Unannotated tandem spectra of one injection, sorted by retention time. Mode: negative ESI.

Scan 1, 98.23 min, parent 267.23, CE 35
[
98.94 [49]
223.16 [69]
239.24 [35]
249.37 [999]
]

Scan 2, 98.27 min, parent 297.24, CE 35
[
169.91 [32]
182.97 [686]
183.99 [180]
197.12 [44]
225.31 [77]
233.25 [57]
253.28 [999]
279.31 [537]
297.24 [101]
]

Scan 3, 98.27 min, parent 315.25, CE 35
[
253.26 [999]
271.07 [43]
297.39 [561]
299.97 [39]
]

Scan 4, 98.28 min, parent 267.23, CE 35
[
98.88 [45]
223.15 [78]
239.19 [47]
249.24 [999]
]

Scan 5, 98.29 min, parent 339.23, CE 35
[
170.00 [97]
182.99 [975]
184.04 [138]
197.08 [144]
239.10 [73]
240.18 [37]
245.27 [42]
253.28 [89]
267.20 [48]
275.38 [38]
295.20 [98]
311.32 [144]
321.31 [999]
323.25 [152]
339.24 [78]
]

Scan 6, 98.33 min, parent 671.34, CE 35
[
311.13 [582]
325.03 [237]
327.53 [612]
342.30 [133]
343.11 [458]
357.01 [200]
388.49 [856]
389.45 [999]
393.39 [564]
408.92 [198]
411.24 [367]
422.79 [366]
530.81 [276]
539.45 [146]
577.75 [211]
586.30 [379]
595.40 [390]
599.43 [535]
608.49 [381]
610.05 [301]
625.33 [199]
627.61 [351]
641.18 [418]
653.37 [159]
]

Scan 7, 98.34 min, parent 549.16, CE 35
[
167.14 [41]
227.04 [42]
242.94 [66]
251.42 [54]
303.39 [39]
324.05 [31]
325.14 [39]
460.45 [46]
461.20 [99]
463.52 [90]
465.12 [38]
481.53 [43]
491.21 [90]
493.61 [107]
495.62 [50]
503.16 [999]
504.03 [46]
504.67 [53]
505.36 [376]
513.29 [128]
521.25 [46]
531.04 [266]
]

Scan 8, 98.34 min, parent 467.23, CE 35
[
449.29 [999]
450.33 [348]
451.41 [66]
]

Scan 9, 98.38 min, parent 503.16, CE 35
[
143.16 [98]
160.99 [488]
178.99 [288]
200.78 [32]
207.94 [86]
220.97 [356]
251.34 [43]
263.16 [43]
280.93 [168]
295.41 [96]
303.52 [57]
319.12 [68]
323.12 [999]
339.58 [88]
341.12 [78]
357.17 [46]
389.19 [34]
392.98 [41]
413.34 [59]
424.62 [45]
431.22 [40]
442.34 [57]
447.07 [55]
449.43 [185]
457.02 [158]
458.65 [114]
459.71 [128]
461.55 [66]
467.19 [72]
468.64 [33]
473.47 [80]
476.26 [82]
483.28 [78]
485.32 [407]
489.41 [67]
]

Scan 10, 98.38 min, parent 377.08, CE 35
[
112.95 [95]
118.94 [54]
128.68 [53]
131.12 [40]
143.00 [117]
161.05 [519]
178.96 [999]
221.11 [238]
223.21 [35]
250.53 [77]
251.17 [93]
261.17 [47]
262.84 [367]
291.32 [73]
297.16 [32]
305.30 [32]
309.38 [33]
319.17 [40]
323.42 [30]
332.26 [47]
341.00 [652]
344.25 [45]
355.23 [39]
358.54 [261]
359.36 [124]
]

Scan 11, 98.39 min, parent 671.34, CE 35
[
249.14 [125]
267.26 [133]
337.09 [154]
339.39 [117]
340.41 [412]
349.64 [453]
359.86 [152]
387.10 [617]
388.88 [153]
403.35 [614]
416.50 [210]
433.19 [426]
439.47 [266]
455.13 [518]
491.49 [556]
507.03 [170]
583.77 [248]
597.57 [229]
607.08 [108]
608.65 [97]
614.50 [181]
625.07 [422]
626.11 [182]
627.55 [696]
629.63 [69]
635.19 [229]
638.96 [377]
639.62 [349]
653.20 [999]
654.16 [761]
656.21 [97]
671.46 [235]
]

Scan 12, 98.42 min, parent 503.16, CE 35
[
143.00 [88]
160.90 [399]
164.82 [81]
177.04 [88]
178.95 [492]
208.86 [129]
220.31 [114]
221.17 [864]
233.14 [74]
238.97 [141]
251.09 [66]
263.09 [441]
280.84 [194]
323.17 [999]
326.97 [90]
340.72 [80]
341.33 [678]
374.91 [209]
383.02 [85]
387.30 [102]
397.00 [95]
411.92 [84]
413.22 [127]
433.55 [68]
438.62 [105]
441.59 [125]
442.96 [84]
446.57 [110]
457.30 [178]
458.54 [113]
459.23 [73]
459.97 [73]
461.53 [125]
470.22 [92]
485.21 [519]
486.53 [157]
]

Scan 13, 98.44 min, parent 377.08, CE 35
[
112.83 [38]
130.20 [42]
143.03 [114]
161.03 [390]
178.93 [905]
215.31 [63]
221.07 [137]
250.78 [226]
262.97 [216]
275.02 [45]
281.01 [115]
305.19 [53]
307.63 [51]
323.00 [74]
331.40 [86]
333.40 [64]
341.15 [999]
344.33 [43]
358.24 [130]
359.14 [110]
]

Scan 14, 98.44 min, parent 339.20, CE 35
[
170.01 [80]
182.98 [799]
184.02 [128]
197.06 [99]
212.06 [32]
225.04 [37]
265.30 [40]
271.18 [76]
275.27 [62]
294.62 [54]
295.38 [44]
303.30 [38]
311.22 [61]
321.24 [999]
323.29 [105]
339.31 [64]
]

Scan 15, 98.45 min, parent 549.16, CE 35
[
255.08 [36]
265.43 [61]
344.98 [35]
399.60 [52]
411.73 [42]
423.24 [42]
433.20 [54]
463.53 [169]
477.48 [73]
490.69 [54]
492.11 [60]
501.66 [44]
503.22 [999]
504.68 [356]
505.39 [160]
507.25 [35]
510.36 [71]
513.13 [129]
530.56 [222]
531.19 [36]
]

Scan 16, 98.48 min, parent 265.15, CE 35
[
96.92 [999]
]

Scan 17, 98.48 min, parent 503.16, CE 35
[
143.27 [59]
161.05 [136]
178.93 [378]
221.11 [304]
263.01 [54]
265.14 [74]
280.82 [63]
297.20 [53]
323.15 [999]
341.30 [119]
407.03 [55]
413.13 [39]
429.75 [64]
441.40 [95]
446.95 [33]
449.15 [109]
455.48 [30]
456.20 [49]
459.46 [81]
465.22 [94]
467.14 [43]
471.06 [40]
475.64 [57]
484.79 [290]
485.46 [129]
486.22 [82]
]

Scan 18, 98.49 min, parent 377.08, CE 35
[
112.89 [107]
118.87 [47]
142.98 [80]
148.87 [71]
161.00 [693]
178.96 [692]
203.03 [48]
215.00 [66]
221.18 [193]
250.36 [108]
251.02 [46]
255.25 [77]
261.32 [73]
263.01 [215]
265.42 [32]
281.03 [77]
297.35 [144]
305.12 [84]
321.21 [48]
331.86 [109]
333.37 [192]
341.19 [999]
342.26 [47]
344.55 [41]
358.29 [182]
359.18 [260]
]

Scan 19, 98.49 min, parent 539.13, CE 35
[
503.28 [999]
521.40 [50]
]

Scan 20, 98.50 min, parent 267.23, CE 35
[
98.89 [130]
223.20 [52]
239.26 [34]
249.29 [999]
]

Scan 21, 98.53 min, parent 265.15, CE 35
[
96.91 [999]
]

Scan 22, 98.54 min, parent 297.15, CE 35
[
183.00 [799]
184.02 [120]
197.12 [33]
198.03 [45]
225.25 [89]
226.06 [31]
253.33 [999]
279.33 [572]
297.24 [108]
]

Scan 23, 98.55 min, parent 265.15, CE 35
[
96.90 [999]
97.78 [156]
]

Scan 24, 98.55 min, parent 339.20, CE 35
[
156.07 [33]
169.89 [39]
183.04 [966]
183.99 [125]
196.96 [108]
211.17 [36]
239.13 [33]
250.94 [38]
265.00 [33]
271.35 [77]
275.09 [89]
295.34 [110]
321.25 [999]
322.25 [35]
323.29 [100]
339.42 [118]
]

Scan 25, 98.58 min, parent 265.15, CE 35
[
96.87 [999]
]

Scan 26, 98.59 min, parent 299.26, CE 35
[
184.31 [49]
185.02 [124]
198.93 [68]
200.12 [40]
225.14 [104]
226.35 [39]
227.24 [149]
237.33 [83]
241.26 [33]
253.36 [573]
254.45 [225]
255.18 [402]
256.45 [54]
263.19 [168]
279.33 [46]
280.58 [218]
281.25 [999]
282.25 [39]
283.21 [96]
299.14 [59]
]

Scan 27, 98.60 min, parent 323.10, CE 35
[
97.05 [77]
100.99 [281]
104.03 [45]
112.91 [366]
118.83 [73]
125.00 [47]
130.96 [36]
142.91 [365]
154.09 [45]
161.04 [857]
166.76 [100]
175.02 [48]
179.07 [232]
191.07 [39]
197.16 [49]
203.02 [162]
208.89 [74]
210.01 [57]
220.99 [286]
233.01 [999]
245.10 [32]
251.26 [86]
261.19 [83]
263.04 [105]
264.06 [73]
265.19 [627]
274.90 [60]
278.00 [49]
279.24 [188]
281.09 [84]
293.08 [82]
295.40 [148]
300.66 [56]
304.56 [117]
305.18 [491]
323.48 [47]
]

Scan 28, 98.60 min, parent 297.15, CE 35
[
183.00 [789]
183.97 [94]
197.00 [46]
225.24 [65]
233.14 [38]
253.37 [999]
279.28 [512]
297.22 [77]
]

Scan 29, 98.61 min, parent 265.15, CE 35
[
96.85 [999]
97.92 [33]
]

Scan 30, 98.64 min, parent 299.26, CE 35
[
143.07 [53]
171.13 [60]
184.90 [265]
199.19 [114]
211.25 [33]
213.33 [51]
225.34 [75]
227.27 [104]
231.03 [40]
237.30 [89]
239.52 [55]
253.29 [600]
254.34 [304]
255.32 [552]
263.29 [260]
267.10 [43]
279.24 [110]
280.33 [74]
281.35 [999]
283.04 [157]
]

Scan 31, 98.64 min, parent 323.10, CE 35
[
96.65 [34]
100.93 [179]
109.22 [53]
112.95 [142]
119.11 [32]
125.10 [47]
142.90 [216]
160.90 [999]
172.90 [44]
178.96 [164]
181.23 [30]
197.06 [50]
203.14 [189]
221.15 [203]
233.04 [757]
235.10 [84]
246.97 [49]
251.23 [36]
265.17 [342]
275.13 [90]
279.21 [182]
281.33 [36]
293.08 [66]
295.22 [282]
303.31 [37]
305.15 [503]
307.34 [75]
317.02 [39]
319.10 [48]
323.43 [42]
]

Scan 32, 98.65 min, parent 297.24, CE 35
[
170.04 [31]
183.01 [721]
184.04 [149]
213.12 [33]
225.20 [121]
233.21 [60]
237.29 [38]
251.23 [36]
253.28 [999]
279.33 [592]
297.26 [129]
]

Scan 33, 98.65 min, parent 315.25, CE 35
[
225.26 [51]
230.90 [30]
253.26 [999]
269.19 [32]
271.48 [65]
297.22 [997]
300.02 [55]
]

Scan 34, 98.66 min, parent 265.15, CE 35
[
96.87 [999]
98.00 [36]
]

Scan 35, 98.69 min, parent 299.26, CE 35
[
185.09 [45]
186.23 [56]
211.28 [32]
225.24 [137]
227.28 [104]
239.48 [43]
253.25 [500]
254.24 [57]
255.34 [341]
263.10 [218]
279.20 [49]
281.21 [999]
283.00 [142]
]

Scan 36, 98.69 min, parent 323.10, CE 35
[
100.90 [250]
111.04 [55]
113.14 [313]
119.05 [72]
124.90 [53]
131.01 [66]
142.91 [250]
155.00 [105]
161.07 [901]
179.01 [212]
183.14 [36]
197.13 [36]
202.91 [88]
220.98 [124]
232.49 [98]
233.11 [999]
235.02 [114]
237.28 [74]
242.84 [76]
251.40 [105]
252.95 [36]
263.17 [87]
265.16 [768]
266.18 [53]
267.00 [49]
267.70 [45]
279.35 [339]
280.20 [53]
280.97 [103]
289.02 [35]
291.62 [35]
293.19 [80]
295.42 [291]
301.24 [74]
305.04 [688]
305.92 [77]
]

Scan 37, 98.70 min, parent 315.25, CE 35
[
253.30 [960]
255.10 [32]
297.31 [999]
300.31 [35]
]

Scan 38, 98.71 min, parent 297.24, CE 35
[
183.03 [637]
184.00 [141]
197.12 [42]
197.97 [31]
225.15 [83]
253.24 [999]
279.31 [450]
297.20 [60]
]

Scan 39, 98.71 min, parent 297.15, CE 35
[
182.99 [701]
183.99 [152]
197.02 [44]
198.05 [30]
225.28 [53]
233.24 [68]
253.31 [999]
279.23 [414]
297.22 [104]
]

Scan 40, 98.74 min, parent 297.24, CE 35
[
170.02 [31]
183.04 [628]
184.06 [185]
198.08 [33]
225.32 [85]
253.27 [999]
261.98 [34]
279.26 [406]
297.29 [107]
]

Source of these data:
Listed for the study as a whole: food metagenome, blank sample
MS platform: LTQ-FT (Thermo Fisher Scientific)
Sample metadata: food: Honey; organism: food metagenome
Title: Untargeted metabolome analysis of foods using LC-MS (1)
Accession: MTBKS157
